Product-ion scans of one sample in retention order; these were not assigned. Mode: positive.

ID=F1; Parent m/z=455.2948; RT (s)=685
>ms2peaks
286.202, 67
289.048, 71
315.159, 104
452.518, 999
452.937, 87
453.207, 98
453.242, 105
453.297, 84
453.388, 115
453.523, 840

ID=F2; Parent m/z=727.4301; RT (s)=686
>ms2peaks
226.952, 448
320.867, 347
325.063, 340
372.987, 319
388.855, 333
442.371, 380
479.262, 319
685.429, 999
686.431, 523
725.438, 415

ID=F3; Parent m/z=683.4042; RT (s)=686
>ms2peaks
147.061, 292
158.964, 298
173.082, 292
199.054, 326
213.136, 309
226.953, 999
266.993, 483
576.870, 314
680.478, 320
681.432, 572

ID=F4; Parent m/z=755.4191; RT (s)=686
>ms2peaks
226.951, 216
430.913, 84
656.329, 75
695.353, 75
709.387, 97
710.381, 457
711.380, 999
712.381, 654
713.391, 147
751.413, 78

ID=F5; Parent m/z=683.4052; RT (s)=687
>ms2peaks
207.029, 767
226.950, 999
245.171, 755
355.074, 950
359.057, 695
441.346, 646
585.368, 658
680.614, 658
681.377, 890
681.559, 865

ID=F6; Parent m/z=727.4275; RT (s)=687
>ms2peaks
158.961, 472
226.953, 905
265.976, 449
321.870, 645
539.931, 456
617.373, 425
657.363, 598
685.430, 999
686.452, 629
724.458, 409

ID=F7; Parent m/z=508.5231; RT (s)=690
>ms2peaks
200.097, 138
256.264, 999
284.295, 637
437.235, 128
438.232, 284
441.300, 250
504.195, 132
505.544, 148
506.464, 134
506.561, 136

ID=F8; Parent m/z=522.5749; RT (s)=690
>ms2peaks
132.988, 324
270.316, 999
288.966, 324
315.160, 331
318.390, 337
455.314, 324
480.511, 933
481.513, 390
519.233, 489
520.587, 337

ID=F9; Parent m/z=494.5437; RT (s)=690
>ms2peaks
158.961, 206
199.163, 173
202.081, 146
203.916, 143
226.951, 999
362.929, 176
417.223, 200
430.297, 158
455.313, 373
492.304, 219

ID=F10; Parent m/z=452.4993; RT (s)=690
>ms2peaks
133.087, 999
199.087, 856
215.066, 803
240.268, 731
256.263, 927
367.121, 767
367.174, 785
419.251, 981
436.479, 713
450.236, 749

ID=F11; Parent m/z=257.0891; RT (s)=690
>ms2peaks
133.087, 999
187.058, 962
213.129, 924
214.118, 698
225.140, 829
232.866, 924
255.120, 867

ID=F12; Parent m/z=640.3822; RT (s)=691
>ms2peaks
122.095, 486
158.964, 999
265.962, 541
283.265, 397
336.936, 390
401.942, 431
553.311, 438
570.319, 404
638.597, 609
638.667, 390

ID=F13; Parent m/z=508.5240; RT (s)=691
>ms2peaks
256.264, 999
257.266, 283
270.310, 484
284.293, 756
298.308, 315
437.225, 437
441.295, 370
442.303, 366
469.322, 267
505.499, 264

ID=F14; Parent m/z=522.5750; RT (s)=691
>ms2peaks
158.966, 263
184.883, 260
217.113, 199
270.313, 442
321.885, 203
455.304, 236
480.283, 199
480.511, 999
481.505, 172
520.576, 213

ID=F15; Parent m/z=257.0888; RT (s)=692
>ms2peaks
90.979, 768
104.070, 865
119.085, 672
133.082, 730
182.090, 826
255.116, 999
255.180, 922

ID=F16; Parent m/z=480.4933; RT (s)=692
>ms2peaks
114.962, 509
132.985, 528
226.952, 782
228.232, 716
256.262, 999
309.733, 537
441.292, 886
477.245, 547
477.279, 556
478.282, 565

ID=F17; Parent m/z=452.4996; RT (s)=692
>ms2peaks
122.091, 806
142.163, 614
231.046, 999
385.185, 789
449.345, 719
450.291, 561
450.415, 631

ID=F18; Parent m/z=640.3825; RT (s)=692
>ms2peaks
109.100, 527
129.053, 691
254.274, 571
283.255, 560
301.968, 582
311.301, 527
375.249, 582
569.304, 900
636.576, 538
638.617, 999

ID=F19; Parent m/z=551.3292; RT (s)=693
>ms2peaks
223.114, 64
226.953, 73
256.262, 133
465.238, 76
481.261, 319
508.544, 999
509.546, 312
509.589, 59
548.566, 65
548.579, 63

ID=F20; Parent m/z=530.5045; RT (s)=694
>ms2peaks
95.088, 157
179.149, 141
226.951, 999
243.940, 123
362.924, 349
363.155, 183
481.521, 139
515.354, 139
528.396, 136
528.545, 389

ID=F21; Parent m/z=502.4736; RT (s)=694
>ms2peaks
159.963, 292
226.948, 735
227.958, 517
265.962, 320
388.857, 573
437.239, 999
457.266, 382
459.207, 410
499.493, 297
500.521, 887

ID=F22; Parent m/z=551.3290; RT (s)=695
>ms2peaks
90.942, 71
171.069, 75
361.162, 72
362.934, 83
465.235, 97
481.260, 238
508.544, 999
509.543, 477
510.544, 85
548.819, 70

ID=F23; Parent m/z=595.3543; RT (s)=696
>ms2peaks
226.950, 703
284.296, 999
388.847, 675
430.922, 573
492.544, 601
525.291, 638
525.351, 527
526.287, 786
530.511, 592
558.334, 582

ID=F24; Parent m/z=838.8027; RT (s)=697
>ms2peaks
158.966, 132
226.950, 999
265.958, 300
294.934, 163
362.923, 352
430.909, 252
498.903, 230
566.893, 391
634.873, 224
702.872, 441

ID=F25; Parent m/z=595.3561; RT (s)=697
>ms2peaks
109.101, 401
184.896, 447
226.949, 999
252.876, 712
284.296, 416
294.943, 454
362.921, 908
525.288, 848
539.614, 447
593.379, 409

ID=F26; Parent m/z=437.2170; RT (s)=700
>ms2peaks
135.006, 440
184.888, 730
226.956, 999
265.109, 451
293.142, 483
383.327, 526
434.286, 462
434.373, 462
435.166, 526
435.368, 483

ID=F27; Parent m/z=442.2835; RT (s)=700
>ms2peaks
173.082, 363
245.117, 371
273.144, 407
275.116, 751
352.342, 486
371.171, 371
375.203, 416
439.244, 999
439.502, 548
440.755, 433

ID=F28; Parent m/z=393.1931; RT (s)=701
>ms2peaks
90.979, 551
124.949, 577
158.963, 999
226.952, 775
265.961, 663
284.303, 560
329.054, 534
391.107, 456
391.168, 448
391.198, 810

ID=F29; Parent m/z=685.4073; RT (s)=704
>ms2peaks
152.072, 110
226.949, 229
347.160, 98
379.927, 98
477.149, 110
547.987, 100
598.331, 122
614.338, 203
683.427, 999
683.586, 110

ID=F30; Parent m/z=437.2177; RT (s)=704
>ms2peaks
122.097, 530
165.016, 789
191.092, 555
232.974, 505
252.877, 592
352.106, 530
388.249, 505
392.354, 530
434.276, 999
435.427, 518

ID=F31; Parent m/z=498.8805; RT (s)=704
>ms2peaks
158.963, 191
226.951, 999
228.961, 75
320.860, 85
362.924, 212
430.928, 88
455.307, 81
456.324, 84
495.563, 225
496.554, 101

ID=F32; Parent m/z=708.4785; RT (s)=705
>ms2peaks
158.964, 130
439.196, 249
495.264, 999
496.262, 380
551.326, 445
552.328, 220
608.380, 132
663.447, 494
664.457, 240
705.516, 142

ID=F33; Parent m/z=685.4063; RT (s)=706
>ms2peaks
226.950, 110
362.921, 63
420.882, 49
496.270, 56
614.334, 52
651.413, 50
665.457, 57
681.492, 53
683.364, 53
683.430, 999

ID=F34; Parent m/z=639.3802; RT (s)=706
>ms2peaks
122.098, 811
226.950, 880
228.952, 514
265.952, 534
267.184, 663
300.963, 504
311.295, 999
364.923, 574
554.304, 613
569.312, 979

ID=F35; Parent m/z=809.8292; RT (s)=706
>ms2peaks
129.988, 119
142.102, 113
149.947, 138
150.128, 999
160.966, 121
226.951, 421
243.940, 138
265.962, 253
362.924, 199
482.871, 134

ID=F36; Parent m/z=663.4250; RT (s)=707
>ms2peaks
226.955, 261
383.137, 170
430.912, 149
439.203, 699
440.205, 229
495.268, 999
496.271, 319
552.333, 156
607.391, 484
608.389, 147

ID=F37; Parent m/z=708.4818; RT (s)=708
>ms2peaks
439.204, 240
495.266, 913
496.268, 266
551.327, 407
552.331, 172
607.390, 224
608.393, 69
663.454, 999
664.456, 483
665.460, 93

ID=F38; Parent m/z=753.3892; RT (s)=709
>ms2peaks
94.067, 190
226.949, 152
265.964, 67
362.923, 85
419.251, 103
552.345, 83
685.436, 999
686.431, 330
687.446, 157
711.394, 73

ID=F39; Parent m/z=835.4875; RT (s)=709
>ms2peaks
173.079, 999
174.081, 63
176.141, 72
226.950, 587
362.926, 161
430.912, 115
498.901, 60
566.888, 90
634.880, 93
702.863, 88

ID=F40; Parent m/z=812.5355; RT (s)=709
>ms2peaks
129.989, 40
135.103, 69
148.114, 40
150.127, 999
151.128, 107
226.952, 63
265.965, 46
363.924, 41
673.875, 43
809.571, 55

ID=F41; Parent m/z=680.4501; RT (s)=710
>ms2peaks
383.133, 70
439.199, 201
495.264, 615
496.267, 239
551.324, 218
552.332, 127
663.449, 999
664.453, 329
665.454, 86
666.458, 54

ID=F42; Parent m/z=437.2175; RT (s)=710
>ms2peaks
95.087, 702
142.947, 662
226.953, 864
232.977, 770
301.165, 648
392.389, 689
414.183, 662
419.155, 716
434.281, 999
435.212, 905

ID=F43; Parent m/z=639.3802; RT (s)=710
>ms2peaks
129.986, 999
158.964, 680
193.895, 638
226.951, 956
259.089, 521
367.116, 638
553.274, 659
569.312, 893
570.311, 606
637.387, 606

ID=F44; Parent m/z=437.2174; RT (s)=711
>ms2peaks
129.985, 455
253.891, 623
301.170, 465
320.870, 494
322.859, 445
405.228, 484
434.208, 999
434.289, 613
435.235, 791
435.279, 484

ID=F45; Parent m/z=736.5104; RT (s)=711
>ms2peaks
226.951, 999
265.959, 136
362.923, 311
401.942, 156
430.915, 160
495.266, 258
551.324, 154
552.338, 135
663.456, 282
664.448, 340

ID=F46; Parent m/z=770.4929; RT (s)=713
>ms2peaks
108.081, 999
109.085, 97
158.967, 103
226.953, 682
362.926, 225
430.916, 201
498.903, 129
566.891, 128
634.880, 185
702.878, 114

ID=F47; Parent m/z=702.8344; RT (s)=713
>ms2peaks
158.963, 419
226.952, 900
294.935, 170
362.932, 500
430.914, 999
495.265, 729
498.903, 272
551.330, 214
566.893, 252
663.459, 248

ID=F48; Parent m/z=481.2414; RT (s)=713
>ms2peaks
142.167, 519
182.906, 653
188.106, 528
208.202, 576
217.059, 461
228.241, 451
254.289, 528
373.191, 519
441.297, 999
478.279, 528

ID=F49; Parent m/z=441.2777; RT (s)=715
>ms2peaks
190.903, 460
211.121, 478
235.051, 417
264.039, 382
265.966, 434
303.142, 400
304.967, 408
438.242, 999
439.242, 782
439.334, 452

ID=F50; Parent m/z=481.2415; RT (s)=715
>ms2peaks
201.081, 448
236.143, 438
257.275, 500
284.294, 989
317.242, 438
349.194, 713
441.302, 866
442.300, 999
479.259, 907
479.533, 551

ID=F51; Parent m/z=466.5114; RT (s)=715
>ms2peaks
129.990, 174
215.140, 164
226.947, 267
242.287, 224
265.964, 505
333.951, 167
463.295, 612
463.786, 999
464.310, 324
464.782, 192

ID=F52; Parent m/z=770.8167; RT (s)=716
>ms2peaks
108.081, 171
158.966, 264
226.952, 999
227.957, 131
362.928, 220
430.915, 254
498.900, 436
566.888, 151
634.873, 284
702.861, 144

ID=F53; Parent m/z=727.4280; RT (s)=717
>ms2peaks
218.153, 47
226.951, 77
362.927, 49
657.367, 110
659.483, 46
685.434, 999
686.436, 330
687.441, 134
725.450, 65
725.567, 50

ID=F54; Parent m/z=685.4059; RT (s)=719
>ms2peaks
175.038, 58
175.101, 53
226.949, 134
273.134, 50
287.151, 51
352.323, 49
361.123, 49
362.927, 53
652.912, 64
683.433, 999

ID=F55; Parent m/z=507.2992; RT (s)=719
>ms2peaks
129.990, 650
243.123, 643
256.263, 759
437.233, 913
441.297, 952
459.214, 503
504.313, 596
504.502, 999
505.263, 557
505.517, 565

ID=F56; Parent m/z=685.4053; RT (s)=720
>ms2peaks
113.966, 53
200.957, 51
278.905, 51
362.935, 46
378.895, 99
418.950, 46
430.912, 73
499.897, 45
618.546, 55
683.436, 999

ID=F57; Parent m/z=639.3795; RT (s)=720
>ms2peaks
155.067, 381
158.968, 625
226.950, 999
283.269, 605
311.289, 566
430.924, 539
432.915, 434
553.286, 506
569.315, 828
570.317, 625

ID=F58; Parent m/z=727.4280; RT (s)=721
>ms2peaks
68.960, 105
158.964, 88
226.948, 346
362.931, 100
558.970, 79
597.565, 96
685.437, 999
686.440, 291
723.618, 86
725.422, 103

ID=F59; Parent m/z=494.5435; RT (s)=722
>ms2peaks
226.951, 999
242.252, 738
310.314, 302
346.250, 296
362.930, 366
397.442, 308
426.180, 302
455.308, 592
491.305, 418
491.774, 308

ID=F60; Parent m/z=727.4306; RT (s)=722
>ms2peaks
155.069, 114
226.949, 160
252.874, 246
294.933, 173
456.868, 114
685.437, 999
686.442, 389
687.436, 235
725.395, 153
725.430, 151

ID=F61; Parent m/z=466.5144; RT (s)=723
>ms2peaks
214.257, 440
226.950, 999
242.286, 871
266.967, 424
280.156, 384
301.074, 456
315.164, 416
390.167, 488
463.285, 512
463.304, 448

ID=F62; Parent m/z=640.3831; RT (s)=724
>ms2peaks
122.097, 419
158.964, 599
226.949, 516
265.964, 999
283.269, 365
430.910, 326
569.308, 292
570.315, 682
638.425, 346
638.610, 336

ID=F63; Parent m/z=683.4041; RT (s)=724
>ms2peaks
106.947, 547
158.961, 578
226.951, 999
301.174, 398
354.951, 414
415.197, 437
430.918, 593
509.276, 383
537.934, 453
614.338, 507

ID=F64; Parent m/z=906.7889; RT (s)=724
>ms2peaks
158.961, 152
226.951, 999
362.924, 321
498.899, 173
566.907, 158
634.872, 362
702.864, 319
770.852, 289
903.564, 406
904.568, 306

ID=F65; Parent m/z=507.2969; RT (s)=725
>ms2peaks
158.964, 570
256.263, 625
284.306, 430
437.234, 999
438.240, 726
441.301, 369
479.274, 307
496.325, 307
504.504, 307
505.229, 329

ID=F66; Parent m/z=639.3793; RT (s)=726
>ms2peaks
226.951, 999
261.129, 335
265.958, 449
285.263, 348
328.340, 373
362.923, 411
422.240, 417
553.289, 360
569.317, 442
570.314, 455

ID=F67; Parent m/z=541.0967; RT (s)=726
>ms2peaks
134.032, 371
226.952, 472
265.962, 413
283.051, 508
302.063, 377
494.528, 999
505.106, 407
507.310, 448
539.292, 933
539.593, 436

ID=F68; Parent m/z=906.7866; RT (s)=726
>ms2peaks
226.952, 999
266.980, 145
362.926, 399
494.549, 195
498.905, 170
634.878, 196
702.865, 224
770.846, 262
903.565, 301
904.569, 198

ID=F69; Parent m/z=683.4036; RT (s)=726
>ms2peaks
150.127, 421
174.944, 430
226.953, 999
242.916, 462
297.823, 438
318.007, 405
344.944, 479
613.333, 727
650.409, 454
663.450, 512

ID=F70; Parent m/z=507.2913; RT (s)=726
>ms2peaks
226.948, 640
255.283, 460
256.261, 851
284.290, 578
437.236, 999
438.238, 757
441.294, 500
443.238, 546
504.512, 531
505.339, 648

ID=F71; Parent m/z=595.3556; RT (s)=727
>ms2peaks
226.955, 999
254.284, 341
269.303, 383
282.316, 473
338.351, 311
493.553, 437
525.283, 628
526.287, 748
592.638, 341
593.276, 592

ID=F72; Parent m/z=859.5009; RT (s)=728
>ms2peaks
158.964, 425
226.949, 999
243.938, 335
265.959, 432
362.924, 432
386.350, 348
430.907, 432
437.149, 374
610.714, 348
719.864, 406

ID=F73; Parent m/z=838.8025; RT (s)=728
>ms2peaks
158.966, 175
226.953, 999
362.928, 194
430.919, 288
498.907, 278
566.888, 678
634.883, 227
702.867, 346
770.863, 132
771.489, 93

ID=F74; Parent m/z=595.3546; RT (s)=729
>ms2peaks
158.964, 620
185.896, 678
243.121, 666
252.875, 919
320.860, 804
525.293, 999
526.288, 701
572.353, 632
592.592, 620
592.634, 712

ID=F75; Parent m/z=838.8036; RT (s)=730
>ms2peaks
158.963, 173
226.951, 999
265.967, 150
362.928, 172
430.916, 346
498.904, 144
566.888, 480
634.879, 132
702.865, 604
770.855, 125

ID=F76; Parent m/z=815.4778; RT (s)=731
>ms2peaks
150.127, 598
158.964, 647
226.952, 999
265.961, 507
270.978, 752
362.931, 893
430.916, 471
522.604, 492
719.473, 450
813.664, 443

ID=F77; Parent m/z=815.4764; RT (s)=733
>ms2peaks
150.125, 904
176.064, 417
200.954, 652
226.950, 999
265.965, 652
419.748, 626
749.412, 573
813.450, 582
813.579, 652
813.651, 469

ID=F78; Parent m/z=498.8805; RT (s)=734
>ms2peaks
158.964, 343
162.018, 86
226.951, 999
294.943, 109
362.925, 291
430.917, 152
455.316, 136
495.568, 265
496.289, 83
497.249, 88

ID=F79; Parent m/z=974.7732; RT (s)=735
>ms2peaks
226.952, 999
226.979, 146
294.944, 144
362.926, 382
363.929, 151
430.904, 287
498.899, 121
702.865, 221
770.851, 262
838.830, 160

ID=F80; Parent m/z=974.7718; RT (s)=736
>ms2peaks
226.949, 999
265.962, 244
294.938, 158
362.922, 312
430.910, 220
498.893, 208
566.890, 188
634.878, 184
702.857, 265
838.835, 195

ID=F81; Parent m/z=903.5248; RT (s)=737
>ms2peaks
158.962, 176
226.948, 999
265.958, 170
362.926, 323
466.534, 174
498.900, 202
566.889, 181
634.869, 355
702.861, 253
770.844, 208

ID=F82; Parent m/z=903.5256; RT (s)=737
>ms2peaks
158.964, 218
226.951, 999
362.928, 534
430.909, 173
498.895, 181
566.889, 290
634.870, 289
644.563, 139
702.862, 234
770.860, 190

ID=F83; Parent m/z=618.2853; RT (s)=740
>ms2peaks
315.057, 614
317.056, 331
333.066, 466
521.224, 659
522.227, 317
523.223, 342
524.218, 195
577.286, 999
578.290, 340
579.287, 424

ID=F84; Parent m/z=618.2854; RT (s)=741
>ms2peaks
315.056, 715
316.058, 180
317.052, 298
333.068, 248
521.222, 908
522.224, 353
523.219, 495
577.285, 999
578.287, 565
579.282, 599

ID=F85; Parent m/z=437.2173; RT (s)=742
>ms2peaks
265.965, 631
301.173, 999
320.147, 657
370.170, 618
371.224, 631
388.853, 697
434.280, 631
435.117, 539
435.240, 828
435.352, 683

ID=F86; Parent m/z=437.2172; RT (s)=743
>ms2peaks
156.953, 494
165.011, 629
184.898, 472
193.045, 640
300.969, 999
315.149, 494
377.092, 494
406.231, 528
415.838, 516
434.283, 662

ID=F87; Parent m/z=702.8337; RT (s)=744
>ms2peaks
129.985, 121
158.964, 234
226.952, 999
362.927, 393
364.934, 122
430.916, 803
431.920, 148
469.926, 98
498.902, 241
566.888, 188

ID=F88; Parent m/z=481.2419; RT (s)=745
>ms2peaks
173.022, 624
175.951, 602
226.250, 534
255.286, 954
258.284, 511
265.963, 874
426.089, 579
441.305, 693
442.303, 999
479.489, 545

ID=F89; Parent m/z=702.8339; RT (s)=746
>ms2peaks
158.963, 469
218.166, 92
226.953, 874
294.943, 308
362.926, 488
430.915, 999
498.903, 253
500.907, 133
566.891, 180
698.966, 127

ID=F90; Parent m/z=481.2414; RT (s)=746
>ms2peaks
209.041, 641
255.305, 317
342.262, 277
412.101, 317
440.293, 277
441.301, 999
442.301, 310
465.398, 338
478.282, 310
479.245, 297

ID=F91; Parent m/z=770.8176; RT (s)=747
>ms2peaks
158.966, 243
226.952, 999
265.967, 202
294.936, 175
362.929, 255
430.914, 410
431.928, 93
498.904, 230
566.890, 360
634.883, 181

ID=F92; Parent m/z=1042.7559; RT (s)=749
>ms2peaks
158.966, 302
226.953, 999
294.942, 188
362.930, 277
430.916, 539
498.905, 201
702.864, 226
770.853, 253
838.841, 156
906.833, 465

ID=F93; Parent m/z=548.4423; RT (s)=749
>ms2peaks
133.083, 188
256.267, 188
284.827, 196
430.914, 207
481.263, 999
482.265, 307
492.565, 207
529.368, 284
545.376, 292
545.542, 396

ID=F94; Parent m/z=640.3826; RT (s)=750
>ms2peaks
108.081, 766
174.938, 368
226.952, 413
242.932, 428
311.294, 518
379.181, 383
430.915, 450
558.564, 518
569.316, 571
570.316, 999

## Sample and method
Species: Cyanobacteria
Acquired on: maXis
Study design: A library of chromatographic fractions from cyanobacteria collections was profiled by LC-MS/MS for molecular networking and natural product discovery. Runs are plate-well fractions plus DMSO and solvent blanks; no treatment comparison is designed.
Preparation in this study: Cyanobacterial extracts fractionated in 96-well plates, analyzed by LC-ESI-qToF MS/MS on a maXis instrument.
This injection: method: LC-ESI-qToF MS/MS, maXis
Study: Cyanobacteria
